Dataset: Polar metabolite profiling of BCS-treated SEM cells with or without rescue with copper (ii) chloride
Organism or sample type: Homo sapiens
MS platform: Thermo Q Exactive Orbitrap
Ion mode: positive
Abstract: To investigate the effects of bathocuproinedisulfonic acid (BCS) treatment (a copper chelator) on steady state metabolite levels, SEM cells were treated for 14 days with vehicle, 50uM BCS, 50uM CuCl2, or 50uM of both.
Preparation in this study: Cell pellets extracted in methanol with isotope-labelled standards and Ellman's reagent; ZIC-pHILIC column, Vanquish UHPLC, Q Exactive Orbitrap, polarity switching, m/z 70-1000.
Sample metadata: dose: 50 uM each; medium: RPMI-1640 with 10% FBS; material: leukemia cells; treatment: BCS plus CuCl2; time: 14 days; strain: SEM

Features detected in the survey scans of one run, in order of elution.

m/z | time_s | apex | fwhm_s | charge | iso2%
73.065 | 585 | 1.3e5 | 28 | - | -
263.049 | 587 | 5.8e5 | 37 | - | -
396.162 | 587 | 4.0e5 | 15 | - | -
378.122 | 587 | 3.7e5 | 10 | - | -
149.060 | 587 | 2.2e5 | 544 | - | -
166.026 | 587 | 1.6e5 | 18 | - | -
582.209 | 588 | 2.8e5 | 7 | - | -
184.039 | 588 | 2.3e5 | 15 | - | -
187.180 | 588 | 2.1e5 | 12 | - | -
144.048 | 588 | 1.6e5 | 19 | - | -
283.079 | 588 | 1.2e5 | 19 | - | -
265.111 | 590 | 8.7e5 | 31 | 1 | -
281.139 | 590 | 2.1e5 | 12 | - | -
158.165 | 590 | 1.7e5 | 19 | - | -
228.232 | 590 | 1.4e5 | 15 | - | -
71.073 | 591 | 2.9e5 | 7 | - | -
871.193 | 591 | 2.0e5 | 7 | - | -
329.060 | 591 | 1.5e5 | 39 | - | -
202.978 | 591 | 1.5e5 | 12 | - | -
247.140 | 591 | 1.5e5 | 9 | - | -
92.046 | 591 | 1.4e5 | 12 | - | -
146.045 | 591 | 1.1e5 | 19 | - | -
84.044 | 593 | 3.4e5 | 34 | - | -
220.081 | 593 | 3.3e5 | 36 | - | -
398.081 | 593 | 3.0e5 | 7 | - | -
405.196 | 593 | 1.9e5 | 6 | - | -
116.034 | 593 | 1.8e5 | 9 | - | -
164.143 | 593 | 1.5e5 | 157 | - | -
244.165 | 593 | 1.4e5 | 12 | - | -
128.071 | 593 | 1.4e5 | 235 | - | -
175.090 | 593 | 1.3e5 | 166 | - | -
229.199 | 593 | 1.3e5 | 22 | - | -
170.045 | 593 | 1.1e5 | 25 | - | -
477.367 | 593 | 1.1e5 | 52 | - | -
328.109 | 593 | 9.8e4 | 25 | - | -
111.055 | 593 | 9.5e4 | 116 | - | -
691.132 | 594 | 8.6e5 | 10 | 1 | -
88.039 | 594 | 3.7e5 | 16 | - | -
76.458 | 594 | 2.8e5 | 9 | - | -
529.047 | 594 | 1.8e5 | 13 | - | -
151.112 | 594 | 1.4e5 | 12 | - | -
296.096 | 594 | 1.3e5 | 16 | - | -
168.123 | 594 | 1.2e5 | 209 | - | -
726.086 | 594 | 8.0e4 | 9 | - | -
563.119 | 596 | 2.6e5 | 13 | - | -
272.999 | 596 | 2.5e5 | 13 | - | -
358.367 | 596 | 1.6e5 | 55 | - | -
170.058 | 596 | 1.3e5 | 24 | - | -
229.082 | 596 | 1.3e5 | 10 | - | -
193.134 | 596 | 1.1e5 | 27 | - | -
115.075 | 596 | 1.0e5 | 25 | - | -
658.157 | 596 | 8.6e4 | 10 | - | -
376.025 | 597 | 3.9e5 | 13 | - | -
136.112 | 597 | 2.6e5 | 315 | - | -
298.096 | 597 | 2.1e5 | 19 | - | -
213.160 | 597 | 1.9e5 | 46 | - | -
126.266 | 597 | 1.6e5 | 10 | - | -
177.033 | 597 | 1.3e5 | 12 | - | -
442.035 | 597 | 1.3e5 | 16 | - | -
340.988 | 597 | 1.2e5 | 7 | - | -
160.097 | 597 | 9.7e4 | 49 | - | -
386.161 | 597 | 9.1e4 | 60 | - | -
168.069 | 597 | 9.1e4 | 12 | - | -
121.045 | 597 | 9.0e4 | 13 | - | -
169.134 | 597 | 8.1e4 | 7 | - | -
198.149 | 597 | 7.7e4 | 57 | - | -
716.153 | 599 | 5.3e5 | 13 | - | -
309.078 | 599 | 3.2e5 | 9 | - | -
336.140 | 599 | 2.2e5 | 12 | - | -
371.314 | 599 | 2.0e5 | 481 | - | -
430.035 | 599 | 1.8e5 | 10 | - | -
140.011 | 599 | 1.8e5 | 18 | - | -
270.103 | 599 | 1.7e5 | 233 | - | -
583.045 | 599 | 1.3e5 | 13 | - | -
254.108 | 599 | 1.3e5 | 52 | - | -
168.011 | 599 | 1.2e5 | 25 | - | -
277.054 | 599 | 9.0e4 | 10 | - | -
249.185 | 599 | 8.3e4 | 175 | - | -
124.039 | 599 | 7.6e4 | 60 | - | -
293.098 | 600 | 3.5e5 | 13 | - | -
530.054 | 600 | 3.1e5 | 16 | - | -
195.003 | 600 | 2.9e5 | 10 | - | -
478.098 | 600 | 2.2e5 | 12 | - | -
95.102 | 600 | 1.6e5 | 16 | - | -
395.993 | 600 | 1.1e5 | 102 | - | -
222.097 | 600 | 9.3e4 | 31 | - | -
413.021 | 600 | 8.8e4 | 55 | - | -
200.128 | 600 | 8.6e4 | 16 | - | -
244.092 | 600 | 7.5e4 | 27 | - | -
123.092 | 600 | 6.4e4 | 21 | - | -
321.053 | 602 | 5.5e5 | 10 | 1 | -
491.089 | 602 | 2.5e5 | 12 | - | -
303.081 | 602 | 2.0e5 | 13 | - | -
449.336 | 602 | 2.0e5 | 210 | - | -
250.999 | 602 | 1.7e5 | 19 | - | -
169.086 | 602 | 1.0e5 | 18 | - | -
400.242 | 602 | 1.0e5 | 37 | - | -
156.102 | 602 | 9.4e4 | 24 | - | -
211.097 | 602 | 9.0e4 | 218 | - | -
543.026 | 603 | 2.9e5 | 18 | - | -
